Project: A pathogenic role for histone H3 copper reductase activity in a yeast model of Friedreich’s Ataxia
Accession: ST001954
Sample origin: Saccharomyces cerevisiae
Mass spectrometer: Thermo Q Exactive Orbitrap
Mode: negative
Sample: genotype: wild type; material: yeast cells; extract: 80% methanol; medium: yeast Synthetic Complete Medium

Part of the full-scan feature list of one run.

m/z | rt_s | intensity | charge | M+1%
435.2497 | 104 | 6.5e5 | - | -
929.5602 | 104 | 5.4e5 | - | -
464.2761 | 104 | 4.6e5 | - | -
371.0294 | 104 | 3.4e5 | - | -
563.3450 | 104 | 3.3e5 | - | -
535.3136 | 106 | 1.1e6 | - | -
424.2459 | 106 | 8.3e5 | - | -
381.2031 | 106 | 7.3e5 | - | -
468.2354 | 106 | 4.8e5 | - | -
538.3130 | 106 | 4.0e5 | - | -
412.2169 | 106 | 1.8e5 | - | -
219.1742 | 106 | 1.8e5 | - | -
301.1565 | 109 | 1.5e6 | - | -
396.2144 | 109 | 1.3e6 | - | -
374.1754 | 109 | 8.6e5 | - | -
526.2769 | 109 | 6.0e5 | - | -
238.1075 | 109 | 2.9e5 | - | -
257.1498 | 112 | 1.2e6 | - | -
500.2614 | 112 | 1.1e6 | - | -
340.2229 | 112 | 9.3e5 | - | -
171.1013 | 112 | 4.4e5 | - | -
157.0856 | 115 | 1.2e6 | - | -
328.1867 | 115 | 1.1e6 | - | -
320.1604 | 115 | 1.0e6 | - | -
326.2075 | 115 | 9.6e5 | - | -
334.1762 | 115 | 9.4e5 | - | -
113.0593 | 115 | 8.4e5 | - | -
261.1239 | 115 | 8.4e5 | - | -
314.1712 | 115 | 7.1e5 | - | -
200.1280 | 115 | 6.7e5 | - | -
382.1263 | 115 | 6.6e5 | - | -
158.0597 | 115 | 2.5e5 | - | -
154.0858 | 115 | 2.4e5 | - | -
411.2240 | 115 | 2.2e5 | - | -
127.0749 | 115 | 2.1e5 | - | -
199.0964 | 115 | 2.0e5 | - | -
238.1266 | 115 | 1.8e5 | - | -
264.0364 | 115 | 1.7e5 | - | -
185.0807 | 115 | 1.6e5 | - | -
143.0700 | 115 | 1.5e5 | - | -
351.1529 | 115 | 1.4e5 | - | -
226.1075 | 115 | 9.4e4 | - | -
340.1172 | 118 | 1.3e6 | - | -
202.0709 | 118 | 9.4e5 | - | -
186.1123 | 118 | 5.7e5 | - | -
437.2378 | 118 | 4.6e5 | - | -
302.1712 | 118 | 2.8e5 | - | -
170.0446 | 118 | 2.6e5 | - | -
364.1980 | 118 | 2.1e5 | - | -
293.1137 | 118 | 1.9e5 | - | -
250.0204 | 118 | 1.6e5 | - | -
319.1322 | 121 | 7.6e5 | 1 | 15
332.1816 | 121 | 6.4e5 | 1 | 14
341.1818 | 121 | 4.6e5 | - | -
247.0749 | 121 | 3.5e5 | - | -
142.0494 | 121 | 2.6e5 | - | -
173.0805 | 121 | 2.5e5 | - | -
468.1826 | 121 | 1.9e5 | - | -
116.9270 | 121 | 1.8e5 | - | -
148.0423 | 121 | 1.5e5 | - | -
329.1818 | 121 | 1.5e5 | - | -
455.2026 | 121 | 1.3e5 | - | -
165.0654 | 121 | 1.2e5 | - | -
258.1344 | 121 | 1.2e5 | - | -
191.0524 | 121 | 8.8e4 | - | -
421.2197 | 121 | 8.7e4 | - | -
345.0862 | 121 | 8.5e4 | - | -
174.0039 | 121 | 6.9e4 | - | -
185.0441 | 121 | 6.7e4 | - | -
215.0549 | 121 | 6.6e4 | - | -
199.0058 | 124 | 4.8e5 | - | -
237.0905 | 124 | 3.1e5 | - | -
371.1924 | 124 | 2.3e5 | - | -
375.1771 | 124 | 1.6e5 | - | -
485.3274 | 124 | 1.1e5 | - | -
210.0794 | 124 | 1.0e5 | - | -
318.1119 | 124 | 9.4e4 | - | -
346.1607 | 124 | 7.5e4 | - | -
422.1956 | 124 | 5.3e4 | - | -
377.1407 | 124 | 5.0e4 | - | -
294.1295 | 124 | 4.8e4 | - | -
238.1187 | 124 | 4.7e4 | - | -
295.0683 | 124 | 4.0e4 | - | -
103.0385 | 127 | 9.2e5 | - | -
399.0983 | 127 | 3.4e5 | 1 | 14
202.0280 | 127 | 1.7e5 | - | -
174.9845 | 127 | 9.7e4 | - | -
112.9882 | 127 | 8.4e4 | - | -
463.2765 | 127 | 5.4e4 | - | -
427.1709 | 127 | 5.2e4 | - | -
250.0359 | 127 | 4.0e4 | - | -
490.2866 | 127 | 3.9e4 | - | -
206.0453 | 127 | 3.7e4 | - | -
171.0107 | 130 | 2.1e5 | - | -
174.0546 | 130 | 1.6e5 | - | -
316.2845 | 130 | 1.4e5 | - | -
159.0284 | 130 | 1.1e5 | - | -
180.0322 | 130 | 7.1e4 | - | -
137.0229 | 130 | 6.4e4 | - | -
147.0847 | 130 | 5.6e4 | - | -
